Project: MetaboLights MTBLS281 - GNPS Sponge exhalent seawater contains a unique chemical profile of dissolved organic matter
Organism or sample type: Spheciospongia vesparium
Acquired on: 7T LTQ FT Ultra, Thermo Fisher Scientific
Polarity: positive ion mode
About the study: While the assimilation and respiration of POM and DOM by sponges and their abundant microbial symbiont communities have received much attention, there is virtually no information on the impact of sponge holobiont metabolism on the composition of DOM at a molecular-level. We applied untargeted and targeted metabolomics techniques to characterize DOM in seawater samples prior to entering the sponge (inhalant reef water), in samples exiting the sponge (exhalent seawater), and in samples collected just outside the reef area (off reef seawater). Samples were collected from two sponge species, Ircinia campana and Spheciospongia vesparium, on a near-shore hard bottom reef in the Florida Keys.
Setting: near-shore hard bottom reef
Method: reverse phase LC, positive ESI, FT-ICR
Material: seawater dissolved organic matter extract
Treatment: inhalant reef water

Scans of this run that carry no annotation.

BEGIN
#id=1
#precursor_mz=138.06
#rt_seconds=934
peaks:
67.0841 | 0.08
69.0550 | 0.03
92.1264 | 0.02
94.0000 | 0.01
95.9158 | 1.00
96.9864 | 0.28
107.0568 | 0.07
109.0833 | 0.01
110.0825 | 0.38
114.8684 | 0.02
120.0058 | 0.49
123.0540 | 0.02
END

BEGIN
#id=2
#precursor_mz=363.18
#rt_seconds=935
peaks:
203.0350 | 0.02
271.2328 | 0.02
275.0849 | 0.02
281.0973 | 0.02
283.1043 | 0.02
285.1112 | 0.03
289.0931 | 0.02
291.0437 | 0.02
299.0775 | 0.08
301.1534 | 0.04
302.1040 | 0.02
303.1888 | 0.07
305.1444 | 0.02
309.2407 | 0.02
317.1236 | 0.18
319.1024 | 0.04
327.0883 | 0.18
331.2226 | 0.03
335.1956 | 0.02
344.1637 | 0.08
345.0971 | 1.00
346.0580 | 0.07
END

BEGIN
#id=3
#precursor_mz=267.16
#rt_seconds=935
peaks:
136.9350 | 0.02
161.1748 | 0.05
164.9224 | 0.04
166.8018 | 0.02
179.0836 | 0.05
187.0664 | 0.03
189.2057 | 0.04
193.0781 | 0.02
195.1820 | 0.03
203.1631 | 0.05
207.1096 | 0.06
209.1438 | 0.02
211.0471 | 0.07
221.0597 | 0.22
223.2353 | 0.05
225.1487 | 0.08
230.9626 | 0.16
233.0359 | 0.02
235.0767 | 0.02
239.2013 | 0.08
249.0714 | 1.00
250.0365 | 0.04
END

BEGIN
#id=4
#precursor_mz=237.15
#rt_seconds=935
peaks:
133.0090 | 0.04
135.0904 | 0.04
137.0005 | 0.03
149.1254 | 0.04
153.0405 | 0.04
159.1628 | 0.06
163.0607 | 0.08
173.0871 | 0.11
175.1955 | 0.07
176.9659 | 0.15
177.9682 | 0.04
179.0388 | 0.09
181.0281 | 0.05
183.0853 | 0.03
191.0760 | 0.35
192.0043 | 0.03
193.0998 | 0.06
195.0584 | 0.21
201.1687 | 0.09
209.0527 | 0.14
219.0809 | 1.00
219.9987 | 0.03
END

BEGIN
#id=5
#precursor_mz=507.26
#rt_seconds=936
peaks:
349.2433 | 0.03
379.0406 | 0.06
380.1546 | 0.04
425.1395 | 0.05
427.0286 | 0.06
429.3836 | 0.03
443.1181 | 0.10
444.2604 | 0.04
445.1533 | 0.06
447.1592 | 0.08
449.0160 | 0.04
453.1685 | 0.04
461.0214 | 0.16
462.0776 | 0.07
463.1375 | 0.12
471.1512 | 0.23
471.9442 | 0.04
475.1566 | 0.04
477.2221 | 0.04
479.1592 | 0.04
489.0255 | 1.00
490.2012 | 0.14
END

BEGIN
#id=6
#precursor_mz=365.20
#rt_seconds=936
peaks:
206.9372 | 0.02
259.2997 | 0.02
283.1783 | 0.02
287.0421 | 0.03
293.2879 | 0.02
295.0393 | 0.02
301.1008 | 0.06
303.1680 | 0.04
305.1123 | 0.06
309.1635 | 0.02
311.1798 | 0.03
318.1734 | 0.02
319.1075 | 0.15
320.0553 | 0.03
321.3376 | 0.04
329.1129 | 0.19
330.1035 | 0.03
333.0186 | 0.03
337.1568 | 0.05
346.2134 | 0.06
347.0891 | 1.00
348.0525 | 0.11
END

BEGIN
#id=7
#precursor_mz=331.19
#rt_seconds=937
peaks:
225.0572 | 0.03
228.9849 | 0.02
231.1781 | 0.03
235.2860 | 0.01
243.0468 | 0.02
253.1296 | 0.02
257.1479 | 0.03
259.0191 | 0.02
267.2105 | 0.05
269.2748 | 0.03
271.1816 | 0.07
273.0924 | 0.02
275.1782 | 0.02
277.0777 | 0.02
285.1238 | 0.11
287.1263 | 0.04
289.1835 | 0.03
295.1907 | 0.12
298.9756 | 0.03
303.1310 | 0.06
313.0718 | 1.00
314.1845 | 0.02
END

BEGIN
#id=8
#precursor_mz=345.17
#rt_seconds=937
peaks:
201.1115 | 0.03
238.9268 | 0.02
244.9655 | 0.04
253.1444 | 0.02
263.1810 | 0.02
265.0805 | 0.02
267.1593 | 0.03
271.1277 | 0.04
281.2206 | 0.06
283.1744 | 0.04
285.1766 | 0.10
286.1751 | 0.02
286.9968 | 0.03
291.2321 | 0.04
299.0621 | 0.15
301.0368 | 0.04
303.1715 | 0.04
309.0972 | 0.16
313.0994 | 0.03
317.1167 | 0.06
327.1453 | 1.00
327.9930 | 0.05
END

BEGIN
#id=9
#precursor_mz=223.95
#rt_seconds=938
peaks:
123.0966 | 0.06
135.0904 | 0.04
139.0008 | 0.10
149.1440 | 0.05
160.9899 | 0.04
163.0211 | 0.17
164.0553 | 0.07
165.0614 | 0.19
177.0075 | 0.17
178.0298 | 0.09
179.1437 | 0.05
180.1232 | 0.08
181.0492 | 0.13
182.0848 | 0.06
182.9706 | 0.06
187.0241 | 0.06
193.2283 | 0.04
195.0857 | 0.11
196.0390 | 0.11
205.0103 | 1.00
206.0590 | 0.55
207.0996 | 0.14
END

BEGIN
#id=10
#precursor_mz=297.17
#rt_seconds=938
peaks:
209.1099 | 0.07
211.2137 | 0.02
215.2305 | 0.03
223.1355 | 0.03
225.1973 | 0.03
227.1243 | 0.03
232.9692 | 0.06
235.0807 | 0.03
237.0628 | 0.11
239.1055 | 0.03
241.1267 | 0.02
243.1575 | 0.04
251.0680 | 0.26
253.2334 | 0.04
255.1189 | 0.08
261.1607 | 0.13
265.0430 | 0.04
269.1970 | 0.14
278.1604 | 0.05
279.0589 | 1.00
280.0554 | 0.07
282.1562 | 0.04
END

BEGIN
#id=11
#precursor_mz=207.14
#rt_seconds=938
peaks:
94.9743 | 0.03
109.0136 | 0.06
118.9896 | 0.03
120.9827 | 0.02
122.9940 | 0.10
133.0042 | 0.08
135.0274 | 0.04
137.0677 | 0.05
144.9913 | 0.08
147.0670 | 0.24
148.9566 | 0.07
151.0354 | 0.10
156.0478 | 0.02
160.9976 | 0.19
163.0286 | 0.07
165.0403 | 0.20
165.9408 | 0.03
174.1192 | 0.03
174.9673 | 0.03
179.0553 | 0.27
189.0502 | 1.00
190.0026 | 0.09
END

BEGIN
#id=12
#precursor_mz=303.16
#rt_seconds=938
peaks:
174.9462 | 0.03
187.1079 | 0.03
201.1421 | 0.03
215.2035 | 0.04
225.2391 | 0.05
229.1997 | 0.04
231.0292 | 0.03
239.1719 | 0.05
243.0984 | 0.14
246.9749 | 0.06
249.1225 | 0.04
257.1141 | 0.14
258.0779 | 0.03
259.1937 | 0.06
261.1108 | 0.06
267.1834 | 0.11
271.0747 | 0.03
275.1113 | 0.07
284.1762 | 0.05
285.1022 | 1.00
286.1609 | 0.03
303.1569 | 0.12
END

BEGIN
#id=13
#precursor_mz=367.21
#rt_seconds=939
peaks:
203.0999 | 0.02
238.9263 | 0.03
287.0401 | 0.34
288.2063 | 0.05
289.0322 | 0.03
293.1112 | 0.04
295.1028 | 0.03
303.1438 | 0.04
305.0153 | 0.02
307.1071 | 0.07
309.1102 | 0.03
313.2590 | 0.02
321.0304 | 0.16
322.1704 | 0.05
323.2443 | 0.05
331.1415 | 0.16
332.2642 | 0.05
335.2311 | 0.04
339.1316 | 0.03
348.2466 | 0.04
349.0508 | 1.00
350.0794 | 0.12
END

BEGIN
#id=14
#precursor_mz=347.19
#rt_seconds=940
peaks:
241.1117 | 0.02
245.2252 | 0.02
255.0913 | 0.04
257.1757 | 0.03
259.1177 | 0.02
269.0861 | 0.02
273.2270 | 0.06
283.1312 | 0.08
285.1567 | 0.05
287.1691 | 0.06
289.0771 | 0.03
293.0760 | 0.03
301.0879 | 0.18
302.0646 | 0.03
303.0898 | 0.08
305.1855 | 0.03
311.0444 | 0.19
314.9500 | 0.02
319.0296 | 0.05
328.2210 | 0.05
329.0753 | 1.00
330.0273 | 0.07
END

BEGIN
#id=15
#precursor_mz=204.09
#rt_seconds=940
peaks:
119.0734 | 0.01
125.9746 | 0.49
134.0537 | 0.02
138.0105 | 0.06
142.0807 | 0.02
143.8606 | 0.03
145.9531 | 0.01
147.8747 | 0.01
154.1221 | 0.02
158.0491 | 0.03
160.2060 | 0.05
161.1451 | 0.05
162.0037 | 0.11
167.9286 | 0.34
169.0311 | 0.01
171.8944 | 0.01
175.0858 | 0.03
176.0386 | 0.12
186.0528 | 1.00
187.0305 | 0.04
189.0623 | 0.02
204.0912 | 0.17
END

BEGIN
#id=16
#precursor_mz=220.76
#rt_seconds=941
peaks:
121.0004 | 0.04
136.9531 | 0.04
147.0583 | 0.04
160.1913 | 0.04
161.1212 | 0.13
162.9526 | 0.05
164.1502 | 0.05
164.9196 | 0.11
174.1179 | 0.09
175.0762 | 0.24
176.1398 | 0.05
177.0162 | 0.12
178.0141 | 0.11
179.0318 | 0.19
189.1248 | 0.03
192.0750 | 0.08
192.9915 | 0.18
202.0292 | 0.37
203.0442 | 1.00
204.2205 | 0.11
205.1347 | 0.05
206.0569 | 0.04
END

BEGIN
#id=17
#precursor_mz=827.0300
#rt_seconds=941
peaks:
406.6586 | 0.06
481.3032 | 0.07
636.6664 | 0.12
663.7536 | 0.07
699.2875 | 0.06
711.3958 | 0.05
729.2000 | 0.07
746.8546 | 0.05
747.5510 | 0.13
764.0498 | 0.07
765.0630 | 0.07
772.9777 | 0.12
779.1333 | 0.10
780.6046 | 0.09
785.0780 | 0.06
790.7458 | 0.13
791.3265 | 0.09
792.1436 | 0.12
795.8370 | 0.05
808.1423 | 0.86
809.2659 | 1.00
818.3259 | 0.13
END

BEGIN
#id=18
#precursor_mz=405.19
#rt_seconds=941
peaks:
230.9094 | 0.02
237.1666 | 0.02
274.9526 | 0.03
276.9289 | 0.02
305.1968 | 0.02
306.9691 | 0.02
323.3604 | 0.02
325.2050 | 0.02
331.0948 | 0.02
341.1873 | 0.05
343.2460 | 0.02
345.1617 | 0.08
347.2290 | 0.03
351.2407 | 0.03
359.0811 | 0.14
360.1929 | 0.03
361.1379 | 0.05
369.0641 | 0.18
377.2089 | 0.03
386.2734 | 0.05
387.0561 | 1.00
388.1136 | 0.07
END

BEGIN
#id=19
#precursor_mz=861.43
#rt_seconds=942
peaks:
397.8242 | 0.09
471.0739 | 0.08
505.2043 | 0.09
525.5856 | 0.10
553.2154 | 0.13
657.9304 | 0.07
715.4257 | 0.10
716.5815 | 0.15
780.2348 | 0.07
781.1837 | 0.12
789.3617 | 0.16
801.2986 | 0.13
803.8668 | 0.08
806.6575 | 0.11
817.3295 | 0.19
825.0681 | 0.37
826.1429 | 0.12
833.3184 | 0.10
842.2631 | 0.13
843.1325 | 1.00
843.7970 | 0.11
852.5541 | 0.09
END

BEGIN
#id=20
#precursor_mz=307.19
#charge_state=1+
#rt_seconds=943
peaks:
150.9897 | 0.03
205.1912 | 0.03
207.0673 | 0.03
219.1243 | 0.03
229.1211 | 0.04
233.1882 | 0.06
236.9832 | 0.03
243.0423 | 0.05
245.2012 | 0.04
247.1459 | 0.05
249.0499 | 0.05
251.0892 | 0.12
260.1987 | 0.04
261.0960 | 0.16
263.1060 | 0.06
265.0736 | 0.03
271.0668 | 0.21
275.0848 | 0.03
279.1427 | 0.07
288.2097 | 0.08
289.0613 | 1.00
290.0851 | 0.06
END

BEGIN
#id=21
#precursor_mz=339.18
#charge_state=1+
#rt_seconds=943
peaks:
189.1319 | 0.02
229.1844 | 0.03
237.1763 | 0.03
247.1078 | 0.02
261.0744 | 0.03
264.9944 | 0.04
269.1311 | 0.02
275.2696 | 0.03
277.1731 | 0.03
279.0540 | 0.07
283.1646 | 0.02
285.1194 | 0.04
293.0971 | 0.16
294.1595 | 0.04
295.0755 | 0.05
297.1330 | 0.04
303.1604 | 0.14
304.1001 | 0.02
306.9993 | 0.04
311.1332 | 0.05
321.0158 | 1.00
322.0534 | 0.09
END

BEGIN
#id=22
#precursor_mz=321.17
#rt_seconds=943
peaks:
175.0482 | 0.02
207.1352 | 0.03
217.1458 | 0.02
221.0724 | 0.02
233.1211 | 0.19
238.9559 | 0.02
243.1231 | 0.03
247.1157 | 0.02
257.0457 | 0.08
259.1628 | 0.05
261.1177 | 0.07
263.1286 | 0.02
265.1214 | 0.02
267.2383 | 0.03
275.1064 | 0.18
277.1413 | 0.04
279.1073 | 0.02
285.1280 | 0.17
289.0251 | 0.02
293.1104 | 0.07
303.0785 | 1.00
304.2574 | 0.02
END

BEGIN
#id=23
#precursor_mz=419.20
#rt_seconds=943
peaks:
265.1563 | 0.02
267.1664 | 0.02
291.2171 | 0.02
292.1381 | 0.03
305.1528 | 0.02
329.2072 | 0.02
337.2361 | 0.05
341.2340 | 0.02
345.1064 | 0.03
347.2617 | 0.02
355.0906 | 0.08
356.9883 | 0.05
358.9835 | 0.06
365.2973 | 0.04
373.0454 | 0.18
373.9124 | 0.03
375.0590 | 0.05
383.0867 | 0.23
391.2315 | 0.05
400.2805 | 0.04
401.1043 | 1.00
402.2025 | 0.10
END

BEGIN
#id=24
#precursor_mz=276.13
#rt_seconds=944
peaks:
173.0230 | 0.04
175.9135 | 0.04
188.1009 | 0.06
192.1564 | 0.09
214.0196 | 0.05
216.1323 | 0.14
218.0964 | 0.04
219.1613 | 0.05
220.1610 | 0.05
229.1725 | 0.04
230.0725 | 0.14
231.1423 | 0.05
232.0414 | 0.15
233.1149 | 0.05
240.2206 | 0.08
244.0652 | 0.14
246.1686 | 0.04
248.1960 | 0.15
257.0609 | 0.04
258.0618 | 1.00
259.2313 | 0.11
261.0667 | 0.04
END

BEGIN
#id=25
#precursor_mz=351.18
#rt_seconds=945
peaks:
222.9709 | 0.02
259.0414 | 0.03
263.0534 | 0.03
271.0811 | 0.21
273.1826 | 0.02
275.1078 | 0.02
277.2110 | 0.04
287.1328 | 0.07
289.2555 | 0.03
291.0874 | 0.07
293.0930 | 0.03
297.1394 | 0.04
305.0779 | 0.16
305.9625 | 0.03
307.0564 | 0.03
315.1565 | 0.19
319.0736 | 0.04
323.0616 | 0.03
332.3222 | 0.04
333.1380 | 1.00
334.0414 | 0.05
342.0712 | 0.02
END

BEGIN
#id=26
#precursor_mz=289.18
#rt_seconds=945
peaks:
160.9798 | 0.06
173.0721 | 0.03
187.1695 | 0.04
191.0317 | 0.03
197.2067 | 0.03
201.1617 | 0.05
209.1333 | 0.03
210.9491 | 0.06
215.1098 | 0.05
225.1504 | 0.05
229.0561 | 0.16
231.1377 | 0.04
233.1876 | 0.06
243.1051 | 0.27
245.1758 | 0.06
246.0150 | 0.03
247.0977 | 0.07
253.1902 | 0.10
257.0862 | 0.04
259.0319 | 0.04
261.0848 | 0.13
271.0186 | 1.00
END

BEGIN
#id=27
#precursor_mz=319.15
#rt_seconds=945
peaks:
203.1501 | 0.03
213.1090 | 0.04
230.9496 | 0.04
233.2479 | 0.02
241.1551 | 0.02
245.1380 | 0.04
247.1830 | 0.04
255.1349 | 0.13
257.1203 | 0.05
259.1152 | 0.07
261.0556 | 0.03
263.1249 | 0.02
265.0765 | 0.05
273.0568 | 0.16
274.9777 | 0.03
277.1038 | 0.04
283.1387 | 0.18
287.0901 | 0.02
289.3603 | 0.04
291.1213 | 0.05
301.1366 | 1.00
302.1060 | 0.03
END

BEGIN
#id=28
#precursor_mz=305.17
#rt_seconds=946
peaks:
151.0670 | 0.03
173.0440 | 0.02
189.0977 | 0.03
203.1245 | 0.03
217.0399 | 0.03
218.9969 | 0.02
227.1555 | 0.03
231.0771 | 0.03
241.0597 | 0.05
243.1532 | 0.03
245.2025 | 0.08
247.0518 | 0.05
248.9706 | 0.03
259.0912 | 0.17
261.1578 | 0.04
263.1478 | 0.11
269.1552 | 0.09
273.0177 | 0.03
277.1455 | 0.08
286.0879 | 0.02
287.0788 | 1.00
288.1513 | 0.03
END

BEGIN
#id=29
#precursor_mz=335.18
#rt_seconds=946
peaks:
201.0884 | 0.02
207.1946 | 0.03
235.0484 | 0.03
253.2938 | 0.03
255.2526 | 0.02
257.1919 | 0.03
259.2093 | 0.02
261.1152 | 0.03
271.2436 | 0.08
273.1238 | 0.06
275.0846 | 0.06
276.9688 | 0.03
281.0606 | 0.07
289.1069 | 0.17
290.1705 | 0.02
291.1070 | 0.05
293.0225 | 0.03
299.1032 | 0.17
303.1480 | 0.02
307.2168 | 0.03
317.1526 | 1.00
318.1210 | 0.03
END

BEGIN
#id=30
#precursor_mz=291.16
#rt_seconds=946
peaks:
147.0543 | 0.04
173.1246 | 0.04
201.1001 | 0.03
203.0617 | 0.05
207.0765 | 0.04
213.1626 | 0.04
217.1206 | 0.06
227.0533 | 0.06
229.0952 | 0.05
231.0990 | 0.13
233.1513 | 0.04
235.0178 | 0.05
245.1058 | 0.22
246.0400 | 0.03
247.0825 | 0.10
249.1171 | 0.08
255.1785 | 0.18
259.1278 | 0.03
263.1501 | 0.13
264.0267 | 0.04
272.3382 | 0.04
273.0546 | 1.00
END

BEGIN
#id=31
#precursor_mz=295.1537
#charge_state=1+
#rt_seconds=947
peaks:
193.0581 | 0.02
194.9690 | 0.03
197.0279 | 0.03
207.0187 | 0.05
208.9049 | 0.02
216.9625 | 0.03
221.0979 | 0.06
231.0664 | 0.03
235.2015 | 0.07
237.0201 | 0.06
239.0469 | 0.03
249.1093 | 0.21
250.1467 | 0.04
251.1277 | 0.06
252.1017 | 0.04
253.0580 | 0.07
259.0496 | 0.18
263.1169 | 0.03
267.1144 | 0.12
276.1968 | 0.10
277.0511 | 1.00
278.0995 | 0.07
END

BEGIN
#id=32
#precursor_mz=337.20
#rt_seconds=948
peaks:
151.1073 | 0.04
189.1493 | 0.05
206.9642 | 0.06
235.1626 | 0.44
249.0853 | 0.04
259.1795 | 0.02
263.1078 | 0.04
273.1059 | 0.06
275.1466 | 0.04
277.1932 | 0.08
279.0868 | 0.02
281.1249 | 0.03
283.2813 | 0.03
287.0373 | 0.03
291.1399 | 0.17
293.2191 | 0.04
295.2658 | 0.03
301.0417 | 0.16
305.1796 | 0.14
309.2119 | 0.04
319.0891 | 1.00
320.0252 | 0.08
END

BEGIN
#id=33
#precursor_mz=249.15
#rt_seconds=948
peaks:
119.1110 | 0.02
137.0964 | 0.02
147.1179 | 0.04
149.0177 | 0.02
159.1712 | 0.02
161.0070 | 0.05
163.0049 | 0.03
165.0253 | 0.03
170.9505 | 0.04
174.9889 | 0.07
185.0241 | 0.06
187.0474 | 0.05
189.1050 | 0.14
191.0110 | 0.02
193.0880 | 0.05
203.0711 | 0.24
205.0596 | 0.09
213.0951 | 0.12
221.0143 | 0.08
231.0199 | 1.00
232.0569 | 0.02
234.2913 | 0.02
END

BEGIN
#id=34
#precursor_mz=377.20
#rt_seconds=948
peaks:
249.1264 | 0.05
289.0843 | 0.02
295.1810 | 0.02
299.1419 | 0.02
303.0839 | 0.02
313.1689 | 0.06
315.2153 | 0.06
317.1859 | 0.07
319.1105 | 0.02
321.1433 | 0.02
323.1181 | 0.03
330.1683 | 0.02
331.1208 | 0.17
332.0047 | 0.02
333.1159 | 0.05
340.1125 | 0.02
341.0909 | 0.20
345.2500 | 0.02
349.0279 | 0.04
358.1962 | 0.13
359.1336 | 1.00
360.0612 | 0.08
END

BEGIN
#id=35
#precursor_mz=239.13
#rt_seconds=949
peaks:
133.1625 | 0.02
134.9912 | 0.01
150.9818 | 0.01
161.0551 | 0.04
163.1646 | 0.09
165.1190 | 0.02
169.0975 | 0.01
174.9594 | 0.02
179.0909 | 1.00
181.0114 | 0.02
183.0407 | 0.01
193.0627 | 0.07
195.1497 | 0.03
197.0353 | 0.06
203.0622 | 0.03
207.1127 | 0.02
209.1116 | 0.01
211.2122 | 0.06
221.0643 | 0.52
222.0466 | 0.02
239.1330 | 0.14
END

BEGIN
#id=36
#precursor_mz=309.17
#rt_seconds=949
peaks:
207.0785 | 0.03
221.0885 | 0.04
223.2100 | 0.02
231.0526 | 0.04
234.9792 | 0.04
237.0260 | 0.03
245.0713 | 0.04
247.1368 | 0.04
249.0946 | 0.07
251.0951 | 0.06
253.2008 | 0.02
255.1519 | 0.02
259.0275 | 0.02
263.1318 | 0.22
264.9956 | 0.03
267.0266 | 0.07
273.1255 | 0.21
277.0509 | 0.09
281.0419 | 0.13
290.1253 | 0.04
291.0859 | 1.00
291.9543 | 0.06
END

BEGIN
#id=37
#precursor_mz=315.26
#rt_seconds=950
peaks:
199.0166 | 0.01
201.0149 | 0.01
211.2318 | 0.01
212.1152 | 1.00
212.9453 | 0.01
227.1498 | 0.02
237.1955 | 0.01
241.1267 | 0.08
251.1327 | 0.02
255.2176 | 0.04
257.2195 | 0.01
259.0832 | 0.03
269.1069 | 0.10
270.0274 | 0.01
271.1816 | 0.02
273.2058 | 0.01
279.0128 | 0.05
283.0903 | 0.02
287.1096 | 0.03
297.0933 | 0.34
298.0237 | 0.03
END

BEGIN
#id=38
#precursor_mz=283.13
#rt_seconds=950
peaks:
134.1452 | 0.02
147.1905 | 0.01
181.0549 | 0.01
185.1015 | 0.02
187.0554 | 0.02
205.2095 | 0.01
209.1609 | 0.01
211.1332 | 0.02
213.1529 | 0.02
221.0495 | 0.02
223.0571 | 0.10
225.1155 | 0.02
227.1566 | 0.04
229.0900 | 0.02
237.0473 | 0.33
239.1313 | 0.04
241.1873 | 0.04
247.0690 | 0.08
255.1987 | 0.75
264.2213 | 0.02
265.0867 | 1.00
268.0518 | 0.02
END

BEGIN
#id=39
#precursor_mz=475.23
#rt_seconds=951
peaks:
303.1815 | 0.03
329.0555 | 0.04
347.0853 | 0.06
393.1229 | 0.03
397.2413 | 0.03
401.1750 | 0.04
403.0287 | 0.04
411.2160 | 0.10
413.1884 | 0.05
415.2078 | 0.06
421.2674 | 0.05
428.6553 | 0.06
429.1774 | 0.15
430.1198 | 0.05
431.2646 | 0.07
438.1895 | 0.04
439.1350 | 0.28
440.1552 | 0.04
447.1509 | 0.03
456.2281 | 0.18
457.1383 | 1.00
458.0678 | 0.09
END

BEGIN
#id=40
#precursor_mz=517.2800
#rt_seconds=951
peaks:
319.0159 | 0.03
353.1429 | 0.02
371.2508 | 0.02
389.2342 | 0.09
390.2096 | 0.03
419.0955 | 0.04
435.1740 | 0.03
443.2133 | 0.03
453.1801 | 0.10
455.2705 | 0.06
457.2310 | 0.04
463.3108 | 0.08
471.0963 | 0.12
472.1804 | 0.07
473.2005 | 0.09
474.0515 | 0.03
481.0522 | 0.18
482.0687 | 0.03
484.9687 | 0.03
489.3046 | 0.05
499.0855 | 1.00
500.1451 | 0.14
END

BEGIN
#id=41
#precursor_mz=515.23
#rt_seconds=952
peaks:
333.2299 | 0.03
355.4033 | 0.04
369.2890 | 0.03
387.3241 | 0.07
393.2277 | 0.04
419.2174 | 0.04
427.2523 | 0.03
433.3388 | 0.05
451.1330 | 0.03
453.3178 | 0.07
455.0474 | 0.04
457.1389 | 0.04
461.3518 | 0.05
469.2330 | 0.17
470.0710 | 0.03
471.2509 | 0.08
473.2398 | 0.04
478.6734 | 0.05
479.2897 | 0.19
496.0808 | 0.06
497.1042 | 1.00
498.0678 | 0.14
END

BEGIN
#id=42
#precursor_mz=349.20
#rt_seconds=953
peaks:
204.1862 | 0.02
221.1467 | 0.02
247.0672 | 0.03
249.0011 | 0.02
261.1137 | 0.02
269.3030 | 0.03
271.0662 | 0.03
275.2361 | 0.03
285.1718 | 0.09
287.2801 | 0.04
289.1456 | 0.06
291.2143 | 0.02
293.0394 | 0.03
295.1360 | 0.03
303.0834 | 0.16
304.0715 | 0.03
305.2093 | 0.05
313.0788 | 0.20
317.1199 | 0.02
321.1851 | 0.05
331.1154 | 1.00
332.1194 | 0.03
END

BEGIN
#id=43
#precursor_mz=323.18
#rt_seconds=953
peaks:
207.0758 | 0.02
217.0847 | 0.02
219.1005 | 0.02
231.0372 | 0.02
235.1304 | 0.07
245.0710 | 0.03
247.1105 | 0.04
249.1582 | 0.03
255.0522 | 0.02
259.0859 | 0.09
261.2258 | 0.05
263.0782 | 0.09
265.1110 | 0.03
267.1436 | 0.02
277.1499 | 0.14
279.1241 | 0.04
281.2710 | 0.06
287.0313 | 0.15
291.0180 | 0.04
295.1205 | 0.05
305.0824 | 1.00
306.0560 | 0.05
END

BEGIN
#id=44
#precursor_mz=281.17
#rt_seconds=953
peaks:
167.0223 | 0.03
175.1341 | 0.03
181.9926 | 0.03
189.1551 | 0.03
193.1868 | 0.03
203.2339 | 0.06
207.1590 | 0.04
211.0784 | 0.04
217.0540 | 0.06
219.1292 | 0.03
221.0608 | 0.12
223.1098 | 0.02
225.1322 | 0.07
231.0397 | 0.03
235.0228 | 0.17
239.1409 | 0.07
245.0024 | 0.15
249.2150 | 0.05
253.1573 | 0.19
262.3190 | 0.03
263.0529 | 1.00
264.1698 | 0.02
END

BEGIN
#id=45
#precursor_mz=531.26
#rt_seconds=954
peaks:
385.2643 | 0.02
403.0816 | 0.04
431.2876 | 0.02
439.0366 | 0.03
448.9340 | 0.03
457.0569 | 0.03
467.0887 | 0.06
469.0826 | 0.04
470.9797 | 0.02
471.5469 | 0.02
475.2937 | 0.02
477.2304 | 0.05
485.1445 | 0.09
486.1431 | 0.04
487.1763 | 0.10
494.2313 | 0.02
495.1723 | 0.25
496.2643 | 0.06
503.1516 | 0.04
512.3056 | 0.10
513.1368 | 1.00
514.1337 | 0.14
END

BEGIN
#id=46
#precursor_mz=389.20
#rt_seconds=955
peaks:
207.0324 | 0.02
264.9800 | 0.03
270.9951 | 0.02
285.1411 | 0.03
297.2084 | 0.03
307.2998 | 0.03
311.1831 | 0.05
315.1636 | 0.05
325.1615 | 0.06
327.1058 | 0.06
329.2745 | 0.10
330.9343 | 0.03
335.0118 | 0.05
343.1455 | 0.14
344.1586 | 0.03
345.0636 | 0.09
345.8955 | 0.03
347.1587 | 0.03
353.1450 | 0.17
357.1969 | 0.06
361.0540 | 0.04
371.1080 | 1.00
END

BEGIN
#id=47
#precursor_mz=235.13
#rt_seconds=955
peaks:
121.0810 | 0.03
133.0866 | 0.04
137.0005 | 0.02
147.0599 | 0.03
148.8296 | 0.02
150.9586 | 0.04
160.9433 | 0.08
171.1055 | 0.02
173.1184 | 0.04
175.0838 | 0.18
177.0312 | 0.05
179.0737 | 0.18
189.0792 | 0.23
191.1164 | 0.08
193.0825 | 0.13
199.0986 | 0.06
202.9347 | 0.02
207.0746 | 0.15
217.0670 | 1.00
217.9800 | 0.06
219.9807 | 0.03
235.1319 | 0.15
END

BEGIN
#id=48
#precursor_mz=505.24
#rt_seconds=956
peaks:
377.1504 | 0.06
389.0943 | 0.03
399.3395 | 0.02
405.2518 | 0.03
423.2510 | 0.09
433.3625 | 0.03
441.1477 | 0.06
443.0946 | 0.04
445.1324 | 0.05
451.4320 | 0.06
456.3391 | 0.02
459.1169 | 0.13
460.1317 | 0.05
461.1881 | 0.09
463.2328 | 0.02
469.1770 | 0.31
470.1147 | 0.06
472.9578 | 0.03
474.7522 | 0.03
477.2851 | 0.02
487.1049 | 1.00
488.1578 | 0.08
END

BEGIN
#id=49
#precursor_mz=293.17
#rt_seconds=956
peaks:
147.0699 | 0.02
165.0690 | 0.02
173.1419 | 0.02
189.0986 | 0.02
205.1768 | 0.03
215.0698 | 0.03
216.9895 | 0.03
219.0885 | 0.08
221.1034 | 0.03
229.0989 | 0.04
231.1737 | 0.05
232.9200 | 0.09
237.0652 | 0.04
239.0632 | 0.02
247.0035 | 0.20
249.1646 | 0.08
251.1714 | 0.05
257.1631 | 0.10
261.0995 | 0.03
265.2275 | 0.08
275.1072 | 1.00
276.0248 | 0.03
END

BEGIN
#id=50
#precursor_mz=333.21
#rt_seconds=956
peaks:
203.0672 | 0.02
231.0572 | 0.02
233.1702 | 0.02
235.2051 | 0.02
241.1278 | 0.02
245.0886 | 0.02
251.0695 | 0.03
255.1355 | 0.04
258.9185 | 0.03
261.1295 | 0.02
269.1165 | 0.08
271.1664 | 0.05
273.2493 | 0.08
279.2520 | 0.02
287.1265 | 0.16
288.0755 | 0.02
289.1890 | 0.02
291.2879 | 0.02
297.0346 | 0.17
301.0987 | 0.02
305.1523 | 0.08
315.0685 | 1.00
END

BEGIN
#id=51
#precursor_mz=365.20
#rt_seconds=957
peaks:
259.0751 | 0.01
273.1972 | 0.01
277.2292 | 0.01
283.1846 | 0.02
286.9526 | 0.02
291.1307 | 0.01
292.9704 | 0.01
294.9709 | 0.01
301.0743 | 0.04
303.1974 | 0.02
305.1368 | 0.03
311.2408 | 0.04
318.3061 | 0.02
319.1750 | 0.10
320.0911 | 0.02
321.1812 | 0.02
329.1039 | 0.13
330.0942 | 0.01
337.0700 | 0.02
346.3895 | 0.11
347.0617 | 1.00
348.0203 | 0.06
END

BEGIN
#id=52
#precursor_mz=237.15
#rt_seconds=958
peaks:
134.8754 | 0.02
137.0175 | 0.04
148.9343 | 0.03
151.0572 | 0.02
152.9585 | 0.03
159.1016 | 0.04
163.0669 | 0.05
173.1753 | 0.06
175.1582 | 0.02
177.0715 | 0.09
178.1700 | 0.02
178.9601 | 0.02
181.1659 | 0.03
191.0533 | 0.21
193.1391 | 0.04
195.0700 | 0.06
201.0323 | 0.07
205.0213 | 0.02
209.0690 | 0.11
219.0368 | 1.00
219.9998 | 0.02
222.1751 | 0.02
END

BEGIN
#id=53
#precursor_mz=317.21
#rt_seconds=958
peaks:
163.1292 | 0.03
175.0219 | 0.03
189.1115 | 0.03
201.1561 | 0.02
224.9450 | 0.02
235.2690 | 0.02
239.1359 | 0.03
243.2034 | 0.04
253.1449 | 0.08
255.2381 | 0.03
257.1124 | 0.06
259.0290 | 0.03
261.1594 | 0.04
263.0502 | 0.02
269.1726 | 0.03
271.0753 | 0.12
273.0720 | 0.05
275.0433 | 0.03
281.1054 | 0.10
285.1205 | 0.03
289.0904 | 0.06
299.1310 | 1.00
END

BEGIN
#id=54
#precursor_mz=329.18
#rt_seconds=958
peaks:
199.0405 | 0.05
213.0352 | 0.03
227.2502 | 0.03
239.1318 | 0.03
246.9605 | 0.03
249.0727 | 0.04
254.9995 | 0.04
265.2784 | 0.04
267.2497 | 0.03
269.1169 | 0.11
271.1691 | 0.04
273.1702 | 0.06
275.1438 | 0.03
283.1127 | 0.27
283.9842 | 0.03
285.0978 | 0.06
287.1204 | 0.07
293.0237 | 0.16
296.9846 | 0.03
301.2161 | 0.08
311.0841 | 1.00
311.9613 | 0.06
END

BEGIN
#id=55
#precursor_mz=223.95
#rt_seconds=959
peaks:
95.0570 | 0.08
121.0508 | 0.05
123.0851 | 0.06
134.9252 | 0.05
139.0641 | 0.08
149.0563 | 0.06
151.1114 | 0.10
161.1465 | 0.08
162.9887 | 0.20
164.1544 | 0.08
164.9561 | 0.19
166.9706 | 0.09
177.0769 | 0.21
178.0652 | 0.11
179.0584 | 0.13
181.1067 | 0.14
182.9290 | 0.10
195.0774 | 0.18
196.1072 | 0.08
205.1448 | 1.00
206.0465 | 0.60
207.1363 | 0.08
END

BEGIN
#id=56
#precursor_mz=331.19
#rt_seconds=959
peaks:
225.2803 | 0.03
231.0950 | 0.03
233.0258 | 0.03
241.1029 | 0.03
242.9769 | 0.03
249.1331 | 0.03
253.0138 | 0.03
257.2343 | 0.03
267.1028 | 0.07
269.2773 | 0.05
271.1678 | 0.08
273.2565 | 0.03
275.2675 | 0.03
277.1804 | 0.02
285.1233 | 0.23
287.1226 | 0.05
289.1877 | 0.04
295.0619 | 0.21
301.0504 | 0.02
303.0895 | 0.05
313.0919 | 1.00
313.9800 | 0.06
END

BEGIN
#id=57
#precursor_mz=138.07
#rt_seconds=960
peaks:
55.9790 | 0.07
68.9489 | 0.13
95.9130 | 1.00
96.9155 | 0.59
104.9698 | 0.10
109.8702 | 0.44
111.1461 | 0.07
119.9301 | 0.47
120.9401 | 0.35
123.0081 | 0.05
END

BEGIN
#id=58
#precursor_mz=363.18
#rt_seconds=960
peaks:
217.0844 | 0.03
235.1605 | 0.02
247.1470 | 0.02
275.2828 | 0.02
281.1045 | 0.02
285.2728 | 0.02
289.1710 | 0.05
299.2162 | 0.08
301.1523 | 0.06
303.1162 | 0.07
305.0473 | 0.03
308.9783 | 0.03
317.1389 | 0.16
318.1589 | 0.04
319.2812 | 0.05
326.3517 | 0.03
327.0748 | 0.17
331.3317 | 0.03
335.2505 | 0.04
344.2328 | 0.09
345.0968 | 1.00
346.0976 | 0.07
END

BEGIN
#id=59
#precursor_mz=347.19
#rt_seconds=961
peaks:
207.0459 | 0.02
217.0148 | 0.04
219.0352 | 0.02
241.2233 | 0.02
243.2839 | 0.02
249.1072 | 0.02
269.0872 | 0.02
271.0778 | 0.02
273.2223 | 0.04
283.2007 | 0.10
285.1613 | 0.06
287.0925 | 0.07
289.0885 | 0.03
291.3083 | 0.02
301.0408 | 0.17
303.1576 | 0.07
305.1259 | 0.02
311.0625 | 0.17
314.9545 | 0.02
319.1678 | 0.05
329.1277 | 1.00
330.1175 | 0.03
END

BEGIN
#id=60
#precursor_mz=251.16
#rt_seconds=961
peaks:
123.0264 | 0.08
147.0831 | 0.03
148.9951 | 0.03
159.1306 | 0.02
163.1001 | 0.03
166.9253 | 0.03
173.1083 | 0.03
177.0804 | 0.03
187.0236 | 0.05
189.1542 | 0.04
191.0939 | 0.08
193.1938 | 0.03
195.1316 | 0.03
205.1203 | 0.23
207.0338 | 0.07
209.1261 | 0.07
214.9977 | 0.07
219.0482 | 0.03
221.0485 | 0.03
223.1026 | 0.09
233.0802 | 1.00
234.0596 | 0.08
END

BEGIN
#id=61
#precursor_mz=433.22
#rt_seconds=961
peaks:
243.2612 | 0.03
299.2339 | 0.02
305.2347 | 0.04
306.2918 | 0.03
317.0068 | 0.04
331.1572 | 0.03
351.2030 | 0.04
353.2363 | 0.03
355.2666 | 0.02
369.1236 | 0.06
371.2822 | 0.04
373.0628 | 0.06
375.1556 | 0.03
378.9572 | 0.03
387.1270 | 0.15
387.9819 | 0.02
389.2358 | 0.06
397.1403 | 0.17
405.3521 | 0.06
414.2395 | 0.07
415.1612 | 1.00
416.0044 | 0.07
END

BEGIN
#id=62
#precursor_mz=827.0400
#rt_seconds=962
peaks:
291.1625 | 0.08
371.2863 | 0.18
493.1763 | 0.08
578.0505 | 0.08
585.3184 | 0.08
625.1454 | 0.08
648.2550 | 0.08
670.8809 | 0.08
728.1585 | 0.08
730.3026 | 0.08
745.3121 | 0.07
766.1732 | 0.08
772.1711 | 0.15
781.2148 | 0.09
782.2780 | 0.27
782.9739 | 0.40
790.7819 | 0.17
791.3951 | 0.07
795.4819 | 0.09
799.0473 | 0.17
808.2009 | 1.00
809.0441 | 0.80
END

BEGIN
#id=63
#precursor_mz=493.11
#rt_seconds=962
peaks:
313.2483 | 0.02
351.1949 | 0.02
365.8999 | 0.02
380.0682 | 0.02
389.1546 | 0.02
411.1227 | 0.02
415.1523 | 0.03
421.3563 | 0.02
429.2229 | 0.06
430.1455 | 0.04
431.0594 | 0.05
435.3055 | 0.02
439.1095 | 0.03
447.1333 | 0.14
448.0452 | 0.04
449.2100 | 0.04
456.1106 | 0.04
457.0788 | 0.31
457.9019 | 0.04
474.2505 | 0.14
475.0721 | 1.00
476.1489 | 0.10
END
